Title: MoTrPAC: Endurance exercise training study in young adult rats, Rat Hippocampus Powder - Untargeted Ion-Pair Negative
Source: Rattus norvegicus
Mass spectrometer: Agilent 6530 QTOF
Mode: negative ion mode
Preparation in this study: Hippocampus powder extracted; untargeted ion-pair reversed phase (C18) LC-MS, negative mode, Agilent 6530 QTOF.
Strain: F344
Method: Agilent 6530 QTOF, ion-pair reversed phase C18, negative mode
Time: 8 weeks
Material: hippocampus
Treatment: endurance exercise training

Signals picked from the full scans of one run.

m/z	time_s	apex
510.935	8	1.4e3
574.952	10	1.8e3
450.912	12	1.2e3
432.951	14	1.0e3
310.202	16	2.4e3
554.970	16	1.1e3
59.015	17	4.4e3
678.954	17	1.0e3
618.924	20	1.1e3
522.972	21	1.1e3
532.922	24	1.4e3
634.886	24	1.0e3
658.937	25	1.2e3
638.969	28	1.3e3
734.915	29	1.2e3
416.979	30	1.4e3
534.913	31	1.3e3
634.927	31	1.2e3
656.962	32	1.2e3
614.920	35	1.0e3
710.884	35	1.0e3
966.003	36	1.1e3
594.935	36	1.0e3
638.959	37	1.1e3
662.986	37	1.0e3
616.926	38	1.6e3
534.927	41	1.0e3
600.954	42	1.3e3
61.989	43	1.8e3
552.885	43	1.5e3
618.917	43	1.2e3
398.982	44	1.2e3
634.881	44	1.0e3
440.968	49	1.2e3
612.907	49	1.0e3
622.971	50	1.3e3
698.945	51	1.1e3
434.954	51	1.0e3
540.971	52	1.3e3
492.948	53	1.0e3
116.929	54	1.9e3
640.954	54	1.1e3
1142.960	61	4.4e3
738.954	61	2.5e3
996.935	61	2.2e3
1128.965	61	2.0e3
644.031	62	2.8e3
836.947	62	1.7e3
874.941	62	1.5e3
1036.959	63	3.9e3
1020.983	63	3.7e3
1134.943	63	3.7e3
937.981	63	3.3e3
825.018	63	3.0e3
953.956	63	2.4e3
940.977	63	1.6e3
1132.939	64	4.7e3
1116.965	64	4.7e3
1052.935	64	3.6e3
1066.926	64	2.4e3
1143.947	64	1.9e3
1176.946	64	1.8e3
870.946	65	4.7e3
954.952	65	4.3e3
968.934	65	3.6e3
464.042	65	2.3e3
675.981	65	2.3e3
299.022	66	3.8e3
397.005	66	3.4e3
788.939	66	3.2e3
1130.416	66	3.0e3
690.956	66	2.7e3
592.973	66	2.7e3
660.006	66	2.6e3
1114.443	66	2.4e3
1146.949	67	4.9e3
1048.902	67	4.7e3
1195.922	67	4.6e3
1026.873	67	4.6e3
999.908	67	4.6e3
1098.951	67	4.4e3
1146.883	67	4.2e3
982.938	67	4.1e3
1163.428	67	4.1e3
1122.426	67	4.0e3
1148.927	67	4.0e3
1033.433	67	3.4e3
1049.965	67	3.3e3
1089.415	67	3.2e3
1032.430	67	2.9e3
934.939	67	2.8e3
1106.447	67	2.8e3
1058.458	67	2.7e3
966.961	67	2.5e3
1148.458	67	2.5e3
241.011	67	2.5e3
897.017	67	2.5e3
1138.401	67	2.5e3
1139.451	67	2.5e3
1179.410	67	2.5e3
881.044	67	2.3e3
983.438	67	2.2e3
1188.455	67	2.2e3
1147.450	67	2.1e3
1193.940	67	1.7e3
1064.946	68	4.9e3
942.863	68	4.9e3
1097.897	68	4.7e3
1123.426	68	4.6e3
1115.440	68	4.5e3
1041.914	68	4.5e3
1137.905	68	4.4e3
1090.409	68	4.4e3
1131.414	68	4.3e3
1015.951	68	4.2e3
1073.435	68	4.2e3
1097.955	68	3.9e3
1082.421	68	3.7e3
942.928	68	3.7e3
1155.441	68	3.6e3
1107.449	68	3.4e3
1180.962	68	3.3e3
1139.398	68	3.3e3
748.898	68	3.2e3
1189.019	68	3.2e3
950.914	68	3.2e3
1096.899	68	3.2e3
1124.857	68	3.1e3
1024.441	68	3.0e3
486.038	68	3.0e3
1065.446	68	2.9e3
227.114	68	2.8e3
1048.964	68	2.7e3
933.946	68	2.7e3
650.915	68	2.7e3
1040.421	68	2.6e3
1038.850	68	2.5e3
979.026	68	2.5e3
1192.906	68	2.4e3
846.883	68	2.1e3
701.057	68	2.0e3
715.070	68	1.6e3
1091.036	69	2.5e3
799.037	69	1.9e3
619.046	69	1.8e3
242.080	73	3.4e3
361.138	74	4.0e3
528.107	74	3.2e3
669.093	74	2.7e3
573.220	74	2.0e3
792.244	75	4.7e3
286.978	75	4.1e3
853.265	75	3.7e3
660.156	75	3.7e3
271.004	75	3.0e3
278.981	75	3.0e3
778.135	75	2.2e3
459.141	76	3.0e3
537.006	76	2.2e3
394.105	76	1.7e3
993.308	76	1.3e3
596.163	77	2.1e3
466.124	78	3.5e3
364.092	78	3.1e3
664.302	78	1.3e3
831.257	78	1.0e3
470.134	79	1.7e3
994.409	79	1.3e3
407.201	80	2.2e3
669.339	80	1.8e3
1170.536	80	1.7e3
539.199	80	1.6e3
800.409	80	1.4e3
476.189	80	1.4e3
1057.423	80	1.2e3
669.205	80	1.1e3
1073.395	81	3.7e3
1079.450	81	2.7e3
276.131	81	2.0e3
472.180	81	1.5e3
670.263	81	1.5e3
427.127	81	1.3e3
628.176	81	1.2e3
1045.011	82	4.1e3
283.114	82	2.8e3
277.059	82	2.1e3
430.151	82	1.7e3
436.120	82	1.5e3
796.284	82	1.4e3
228.081	83	3.3e3
353.097	83	1.7e3
265.027	84	4.2e3
307.074	84	4.2e3
173.092	84	1.5e3
496.194	84	1.3e3
397.113	84	1.2e3
909.301	85	4.7e3
637.214	85	4.3e3
867.256	85	3.5e3
553.119	85	3.3e3
1008.274	85	3.0e3
889.237	85	2.3e3
543.169	85	2.2e3
905.204	85	1.4e3
820.277	85	1.2e3
861.201	85	1.1e3
1018.224	86	4.1e3
835.157	86	3.6e3
506.144	86	3.3e3
694.139	86	3.0e3
758.167	86	3.0e3
563.069	86	2.9e3
617.148	86	2.7e3
1050.320	86	2.5e3
242.080	86	2.5e3
1030.254	86	2.0e3
1082.252	86	1.9e3
1197.190	86	1.6e3
961.298	86	1.6e3
976.181	86	1.5e3
716.120	86	1.4e3
566.163	86	1.3e3
1062.185	86	1.3e3
1171.275	86	1.3e3
732.088	86	1.2e3
421.051	86	1.0e3
816.184	86	1.0e3
422.051	87	4.2e3
899.186	87	2.8e3
1159.243	87	2.4e3
1040.205	87	2.3e3
998.158	87	2.1e3
383.098	87	2.1e3
830.229	87	2.1e3
915.158	87	2.1e3
1181.225	87	1.9e3
774.140	87	1.8e3
1056.176	87	1.8e3
857.139	87	1.7e3
941.234	87	1.6e3
873.110	87	1.3e3
1098.220	87	1.3e3
957.205	87	1.2e3
921.170	87	1.1e3
704.088	88	4.5e3
486.080	88	2.3e3
1139.175	88	2.1e3
116.073	88	1.8e3
930.204	88	1.7e3
993.230	88	1.3e3
1078.157	88	1.2e3
425.147	88	1.1e3
384.084	88	1.1e3
607.117	88	1.1e3
1109.169	88	1.0e3
971.248	89	2.8e3
643.070	89	2.6e3
1112.266	89	2.4e3
689.210	89	1.9e3
943.076	89	1.5e3
669.144	89	1.3e3
973.164	89	1.1e3
889.156	89	1.1e3
985.120	89	1.1e3
1073.140	89	1.1e3
1070.220	90	4.4e3
1169.193	90	3.9e3
746.135	90	3.7e3
925.107	90	3.6e3
951.184	90	3.0e3
826.134	90	1.6e3
1130.152	90	1.5e3
59.015	90	1.4e3
987.044	90	1.1e3
649.080	90	1.1e3
324.080	90	1.1e3
628.101	90	1.0e3
1050.155	91	4.9e3
784.088	91	3.5e3
810.163	91	3.1e3
1066.125	91	3.0e3
1092.201	91	3.0e3
606.118	91	2.9e3
314.029	91	2.8e3
951.180	91	2.7e3
967.155	91	2.3e3
1130.158	91	1.5e3
665.052	91	1.3e3
802.056	91	1.2e3
1094.118	91	1.2e3
1134.249	91	1.2e3
987.127	91	1.1e3
1007.108	91	1.1e3
1191.173	92	4.2e3
1108.172	92	2.1e3
790.099	92	2.1e3
989.134	92	1.4e3
1114.184	92	1.4e3
173.010	92	1.1e3
963.059	92	1.1e3
669.148	92	1.1e3
627.098	93	4.7e3
824.041	93	1.1e3
460.004	94	3.2e3
947.089	94	2.8e3
1127.144	94	2.5e3
174.041	94	2.3e3
931.118	94	2.3e3
806.071	94	2.2e3
318.987	94	2.2e3
1029.174	94	1.6e3
1170.190	94	1.4e3
901.027	94	1.2e3
965.059	94	1.1e3
1148.131	94	1.0e3
562.069	94	1.0e3
1149.127	95	3.4e3
883.059	95	2.9e3
623.005	95	2.4e3
1072.137	95	2.3e3
1024.077	95	2.0e3
481.986	95	1.4e3
618.990	95	1.4e3
142.998	95	1.0e3
726.070	96	3.7e3
742.040	96	3.1e3
1165.095	96	2.5e3
481.991	96	1.6e3
1084.091	96	1.3e3
1193.094	96	1.2e3
1104.078	96	1.2e3
705.087	96	1.1e3
867.088	97	4.5e3
986.127	97	4.4e3
1008.108	97	3.6e3
585.051	97	3.4e3
601.021	97	3.0e3
1088.108	97	2.8e3
1187.077	97	2.6e3
1106.076	97	1.4e3
1064.027	97	1.1e3
764.022	98	2.7e3
1046.058	98	2.3e3
889.072	98	2.2e3
1171.109	98	2.0e3
1030.091	98	2.0e3
1068.043	98	1.9e3
911.054	98	1.3e3
923.009	98	1.1e3
1128.060	98	1.1e3
905.042	99	2.7e3
748.052	99	2.4e3
607.033	99	2.4e3
927.024	99	1.7e3
942.995	99	1.6e3
953.100	99	1.3e3
542.004	99	1.2e3
781.989	99	1.2e3
1101.977	99	1.1e3
1155.978	100	4.0e3
805.981	100	2.9e3
939.997	100	2.4e3
466.014	100	2.0e3
949.002	100	1.9e3
786.005	100	1.7e3
1110.089	100	1.7e3
921.011	100	1.6e3
965.998	100	1.5e3
969.071	100	1.4e3
1052.071	100	1.3e3
960.963	100	1.2e3
1084.009	100	1.2e3
629.013	100	1.2e3
1105.992	100	1.1e3
1090.022	100	1.1e3
801.975	100	1.0e3
383.097	101	3.0e3
1079.944	101	1.8e3
644.985	101	1.4e3
640.971	101	1.1e3
239.938	102	2.7e3
243.062	102	2.5e3
477.971	102	1.6e3
770.035	102	1.0e3
970.985	102	1.0e3
807.988	103	1.3e3
400.983	103	1.2e3
111.021	106	3.6e3
222.081	106	1.2e3
148.044	108	2.7e3
470.040	108	1.5e3
491.017	108	1.3e3
311.046	108	1.1e3
319.078	109	2.3e3
563.994	109	1.2e3
488.013	109	1.2e3
546.024	109	1.1e3
395.060	109	1.0e3
234.976	110	1.8e3
477.064	110	1.5e3
